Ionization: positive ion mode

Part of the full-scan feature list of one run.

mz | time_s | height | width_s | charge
126.968 | 97 | 5.1e0 | 6 | -
397.023 | 98 | 8.1e0 | 7 | -
163.098 | 98 | 1.1e1 | 6 | -
428.020 | 98 | 5.1e0 | 6 | -
147.049 | 99 | 1.8e1 | 4 | -
189.041 | 99 | 1.0e1 | 4 | -
141.016 | 99 | 4.4e0 | 3 | -
164.103 | 99 | 4.1e0 | 3 | -
130.971 | 99 | 3.3e1 | 5 | -
130.057 | 100 | 5.2e1 | 5 | -
158.967 | 101 | 3.2e1 | 9 | -
111.019 | 101 | 1.2e1 | 5 | -
119.050 | 102 | 6.1e0 | 8 | -
104.109 | 102 | 1.8e1 | 4 | -
147.058 | 103 | 3.3e1 | 4 | -
121.070 | 103 | 3.1e1 | 6 | -
278.566 | 103 | 9.1e0 | 3 | -
145.935 | 104 | 1.9e1 | 4 | -
183.083 | 104 | 1.2e1 | 4 | -
158.964 | 105 | 3.1e1 | 4 | -
111.039 | 105 | 1.1e1 | 4 | -
142.963 | 105 | 9.1e0 | 4 | -
696.112 | 105 | 1.2e1 | 3 | -
141.966 | 106 | 5.1e1 | 15 | -
128.957 | 106 | 2.7e1 | 3 | -
115.971 | 106 | 7.1e0 | 3 | -
338.114 | 108 | 2.3e1 | 3 | -
172.068 | 108 | 1.6e1 | 4 | -
361.033 | 108 | 1.4e1 | 4 | -
104.117 | 108 | 1.2e1 | 3 | -
409.101 | 108 | 2.3e1 | 4 | -
427.123 | 108 | 1.3e1 | 3 | -
114.969 | 108 | 1.0e1 | 4 | -
230.159 | 109 | 1.3e1 | 3 | -
817.301 | 109 | 2.3e1 | 3 | -
114.074 | 109 | 1.6e1 | 7 | -
113.036 | 110 | 9.3e1 | 5 | -
525.221 | 110 | 1.9e1 | 3 | -
594.191 | 110 | 1.9e1 | 3 | -
183.090 | 112 | 1.2e2 | 4 | -
269.165 | 112 | 8.0e1 | 4 | -
241.164 | 112 | 6.5e1 | 5 | 1
261.049 | 112 | 1.6e1 | 3 | -
538.137 | 112 | 1.1e2 | 4 | -
119.053 | 112 | 7.7e1 | 4 | -
275.570 | 112 | 7.5e1 | 3 | -
113.966 | 112 | 3.2e1 | 8 | -
309.089 | 112 | 2.4e1 | 3 | -
175.072 | 112 | 8.2e0 | 5 | -
149.064 | 112 | 8.1e0 | 3 | -
348.067 | 113 | 2.3e1 | 4 | -
334.050 | 113 | 2.1e1 | 4 | -
145.964 | 113 | 9.1e0 | 4 | -
113.970 | 113 | 4.2e1 | 4 | -
410.085 | 113 | 7.5e0 | 4 | -
170.051 | 114 | 8.3e1 | 3 | -
129.026 | 114 | 7.4e0 | 3 | -
170.048 | 115 | 1.0e2 | 4 | -
141.966 | 115 | 4.0e1 | 8 | -
142.055 | 115 | 3.5e1 | 3 | -
318.125 | 115 | 2.3e0 | 2 | -
389.232 | 115 | 7.1e0 | 4 | -
137.072 | 117 | 3.4e1 | 3 | -
114.982 | 117 | 5.9e0 | 6 | -
274.146 | 118 | 8.1e0 | 6 | -
139.994 | 118 | 6.1e0 | 4 | -
104.114 | 118 | 8.8e0 | 3 | -
229.159 | 119 | 6.0e1 | 5 | -
114.073 | 119 | 1.3e1 | 5 | -
117.938 | 119 | 8.2e0 | 6 | -
233.157 | 120 | 6.6e1 | 5 | -
101.016 | 120 | 6.1e0 | 5 | -
129.045 | 120 | 5.5e0 | 3 | -
116.072 | 121 | 5.0e1 | 4 | -
516.230 | 121 | 3.5e1 | 2 | -
133.110 | 122 | 1.1e2 | 3 | -
284.101 | 122 | 9.2e1 | 4 | -
778.278 | 122 | 9.9e0 | 5 | -
205.072 | 122 | 3.0e0 | 6 | -
114.087 | 123 | 1.1e1 | 5 | -
128.956 | 124 | 3.2e1 | 6 | -
326.173 | 124 | 7.2e0 | 5 | -
185.945 | 124 | 6.1e0 | 4 | -
113.965 | 125 | 4.5e1 | 11 | -
260.187 | 125 | 1.1e1 | 4 | -
185.979 | 125 | 4.1e0 | 4 | -
111.979 | 125 | 7.1e0 | 7 | -
130.047 | 126 | 1.3e1 | 3 | -
130.973 | 126 | 3.4e1 | 9 | -
104.102 | 126 | 7.6e0 | 5 | -
189.974 | 127 | 5.9e0 | 3 | -
171.035 | 127 | 5.9e1 | 3 | -
127.046 | 127 | 1.4e1 | 3 | -
153.023 | 128 | 3.3e1 | 4 | -
140.997 | 128 | 4.1e0 | 6 | -
268.105 | 128 | 2.6e1 | 3 | -
261.151 | 129 | 1.0e2 | 4 | -
123.051 | 130 | 2.2e1 | 4 | -
100.519 | 130 | 4.1e0 | 7 | -
145.058 | 130 | 1.5e1 | 3 | -
